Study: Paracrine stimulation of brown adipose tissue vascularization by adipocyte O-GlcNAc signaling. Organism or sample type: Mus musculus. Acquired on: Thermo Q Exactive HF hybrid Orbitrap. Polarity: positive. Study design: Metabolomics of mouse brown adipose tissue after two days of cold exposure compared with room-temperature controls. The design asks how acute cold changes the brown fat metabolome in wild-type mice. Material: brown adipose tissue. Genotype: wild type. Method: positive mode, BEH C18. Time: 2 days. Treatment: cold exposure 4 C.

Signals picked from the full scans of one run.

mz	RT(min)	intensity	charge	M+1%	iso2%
329.2418	12.51	6.7e5	2	40	-
657.4860	12.51	4.9e5	1	42	-
619.5297	12.52	3.2e5	1	55	-
87.0821	12.55	3.9e5	-	-	-
121.0166	12.56	4.3e5	-	-	-
193.0386	12.58	1.3e6	-	-	-
135.0322	12.58	1.2e6	-	-	-
134.0355	12.58	1.1e6	-	-	-
145.0348	12.58	1.1e6	1	15	13
161.0297	12.58	6.0e5	-	-	-
240.1571	12.59	5.8e5	-	-	-
134.9588	12.60	2.5e6	-	-	-
131.0018	12.60	6.7e5	-	-	-
110.0089	12.60	5.6e5	-	-	-
119.0191	12.61	3.8e6	1	12	-
179.0229	12.61	2.8e6	-	-	-
172.9881	12.61	2.0e6	-	-	-
193.0387	12.61	1.9e6	-	-	-
102.0093	12.61	1.4e6	-	-	-
419.7854	12.61	1.2e6	2	47	-
194.1154	12.61	1.1e6	-	-	-
129.9813	12.61	9.9e5	-	-	-
88.9911	12.61	8.3e5	-	-	-
165.0053	12.61	8.2e5	-	-	-
180.9019	12.61	7.3e5	-	-	-
191.9827	12.61	6.8e5	-	-	-
179.9030	12.61	6.7e5	-	-	-
366.2315	12.61	6.2e5	-	-	-
117.9458	12.61	6.1e5	-	-	-
280.6184	12.61	5.7e5	-	-	-
151.0453	12.61	5.0e5	-	-	-
230.9664	12.61	4.9e5	-	-	-
235.0854	12.61	4.7e5	-	-	-
219.0541	12.61	4.4e5	-	-	-
198.9403	12.61	4.1e5	-	-	-
319.1943	12.61	4.0e5	-	-	-
247.0854	12.61	3.9e5	-	-	-
204.0191	12.61	3.9e5	-	-	-
295.1944	12.61	3.8e5	-	-	-
98.9755	12.61	3.8e5	-	-	-
97.0230	12.61	3.7e5	-	-	-
231.0905	12.61	3.7e5	-	-	-
143.0018	12.61	3.4e5	-	-	-
136.0000	12.61	3.3e5	-	-	-
191.0229	12.62	5.1e6	-	-	-
203.0594	12.62	4.2e6	1	8	-
189.0437	12.62	3.8e6	1	8	-
149.9721	12.62	3.6e6	-	-	-
261.9193	12.62	2.4e6	-	-	-
70.9806	12.62	1.8e6	-	-	-
162.9916	12.62	1.7e6	-	-	-
247.9037	12.62	1.5e6	-	-	-
96.9720	12.62	1.4e6	-	-	-
143.9970	12.62	1.3e6	-	-	-
159.9565	12.62	1.1e6	-	-	-
344.8754	12.62	1.1e6	-	-	-
87.9716	12.62	1.1e6	-	-	-
158.9725	12.62	1.0e6	-	-	-
175.0280	12.62	7.3e5	-	-	-
209.0335	12.62	6.8e5	-	-	-
174.9916	12.62	6.6e5	-	-	-
185.0488	12.62	5.6e5	-	-	-
186.0086	12.62	5.2e5	-	-	-
129.0034	12.62	4.9e5	-	-	-
250.1778	12.62	4.8e5	-	-	-
171.9929	12.62	4.8e5	-	-	-
124.9760	12.62	4.4e5	-	-	-
138.9895	12.62	4.3e5	-	-	-
304.6184	12.62	3.7e5	-	-	-
218.0347	12.62	3.4e5	-	-	-
248.9006	12.62	2.8e6	-	-	-
146.9967	12.62	2.2e6	-	-	-
139.9635	12.62	2.2e6	-	-	-
232.9283	12.62	2.0e6	-	-	-
171.0331	12.62	2.0e6	-	-	-
157.0174	12.62	1.4e6	-	-	-
181.9031	12.62	1.0e6	-	-	-
92.9498	12.62	8.1e5	-	-	-
130.9653	12.62	7.8e5	-	-	-
277.8916	12.62	7.4e5	-	-	-
245.8655	12.62	5.7e5	-	-	-
246.8624	12.62	5.2e5	-	-	-
372.1051	12.62	4.5e5	-	-	-
207.0543	12.62	4.5e5	-	-	-
278.8885	12.62	4.4e5	-	-	-
117.9822	12.62	4.0e5	-	-	-
474.8341	12.62	3.8e5	-	-	-
223.0491	12.62	3.7e5	-	-	-
85.9559	12.62	3.5e5	-	-	-
88.9685	12.63	4.9e6	-	-	-
86.9529	12.63	3.3e6	1	12	-
158.0127	12.63	2.3e6	-	-	-
217.0749	12.63	1.0e6	-	-	-
132.9029	12.63	8.7e5	-	-	-
383.7565	12.63	7.1e5	2	50	-
218.9107	12.63	5.4e5	-	-	-
279.9299	12.63	4.4e5	-	-	-
152.9473	12.63	4.4e5	-	-	-
247.9292	12.63	3.9e5	-	-	-
88.5152	12.63	3.4e5	-	-	-
88.0216	12.63	3.3e5	-	-	-
262.9162	12.64	4.1e6	-	-	-
246.9439	12.64	2.4e6	-	-	-
167.0229	12.64	1.4e6	-	-	-
103.0068	12.64	1.2e6	-	-	-
221.0698	12.64	8.9e5	-	-	-
100.9320	12.64	8.7e5	-	-	-
162.9894	12.64	8.2e5	-	-	-
228.8948	12.64	7.8e5	-	-	-
146.1653	12.64	7.6e5	-	-	-
153.0052	12.64	7.0e5	-	-	-
123.9828	12.64	5.8e5	-	-	-
99.5123	12.64	5.7e5	-	-	-
179.9784	12.64	5.4e5	-	-	-
320.2349	12.64	5.2e5	-	-	-
264.9544	12.64	4.9e5	-	-	-
245.1151	12.64	4.7e5	-	-	-
292.6184	12.64	3.9e5	-	-	-
264.9166	12.64	3.8e5	-	-	-
146.0031	12.64	3.6e5	-	-	-
363.0993	12.64	3.2e5	-	-	-
159.9824	12.65	5.1e6	1	4	-
127.9795	12.65	5.0e6	1	3	70
160.1811	12.65	3.3e6	1	11	-
116.9483	12.65	2.9e6	-	-	-
122.9750	12.65	2.6e6	-	-	-
130.9632	12.65	2.6e6	-	-	-
89.9611	12.65	1.9e6	-	-	-
118.9640	12.65	1.9e6	-	-	-
121.9874	12.65	1.6e6	-	-	-
102.1279	12.65	1.4e6	-	-	-
131.9754	12.65	1.3e6	-	-	-
128.9641	12.65	1.2e6	-	-	-
118.9437	12.65	1.1e6	-	-	-
91.9566	12.65	8.5e5	-	-	-
256.0403	12.65	5.8e5	-	-	-
184.9957	12.65	5.2e5	-	-	-
113.9769	12.65	4.7e5	-	-	-
102.9545	12.65	4.6e5	-	-	-
110.9569	12.65	4.6e5	-	-	-
187.0055	12.65	4.1e5	-	-	-
276.9461	12.65	4.1e5	-	-	-
135.9567	12.65	4.0e5	-	-	-
360.8478	12.65	3.2e5	-	-	-
152.9694	12.66	4.3e6	-	-	-
302.2604	12.66	1.6e6	2	45	-
118.9675	12.66	1.5e6	-	-	-
96.9378	12.66	1.0e6	-	-	-
117.9799	12.66	9.9e5	-	-	-
232.8905	12.66	8.2e5	-	-	-
116.9596	12.66	7.7e5	-	-	-
186.9812	12.66	7.4e5	-	-	-
120.9594	12.66	6.3e5	-	-	-
144.9570	12.66	4.6e5	-	-	-
109.9672	12.66	3.8e5	-	-	-
124.9726	12.66	3.7e5	-	-	-
137.9546	12.66	3.3e5	-	-	-
276.9318	12.66	3.3e5	-	-	-
116.9722	12.67	4.0e6	-	-	-
127.9562	12.67	2.6e6	-	-	-
587.5493	12.67	2.4e6	1	32	-
108.9594	12.67	2.1e6	-	-	-
184.9858	12.67	1.7e6	-	-	-
127.9643	12.67	1.6e6	-	-	-
106.9437	12.67	1.1e6	-	-	-
107.9717	12.67	7.3e5	-	-	-
603.5234	12.67	7.1e5	1	40	-
129.9597	12.67	7.0e5	-	-	-
171.9897	12.67	4.0e5	-	-	-
118.9550	12.67	3.3e5	-	-	-
173.9618	12.68	1.7e6	-	-	-
154.9649	12.68	1.6e6	-	-	-
138.9519	12.68	1.1e6	-	-	-
163.9652	12.68	1.1e6	-	-	-
90.9487	12.68	1.0e6	-	-	-
114.9565	12.68	9.5e5	-	-	-
101.9647	12.68	6.7e5	-	-	-
116.9891	12.68	5.9e5	-	-	-
115.9643	12.68	5.1e5	-	-	-
102.9324	12.68	3.7e5	-	-	-
100.9570	12.69	2.9e6	-	-	-
104.9483	12.69	2.3e6	-	-	-
192.0087	12.69	9.9e5	-	-	-
144.9625	12.69	5.7e5	-	-	-
119.9754	12.69	4.0e5	-	-	-
140.9959	12.69	3.5e5	-	-	-
322.9516	12.69	3.4e5	-	-	-
84.9459	12.69	3.3e5	-	-	-
161.9698	12.69	2.5e6	-	-	-
99.9693	12.69	1.8e6	-	-	-
565.5672	12.69	1.5e6	1	38	-
160.9826	12.69	5.5e5	-	-	-
134.9807	12.69	3.9e5	-	-	-
116.9519	12.69	3.6e5	-	-	-
164.9695	12.69	3.4e5	-	-	-
205.9879	12.70	1.8e6	-	-	-
126.9677	12.70	1.3e6	-	-	-
191.9723	12.70	7.3e5	-	-	-
194.1179	12.70	6.3e5	-	-	-
284.2948	12.70	4.2e5	-	-	-
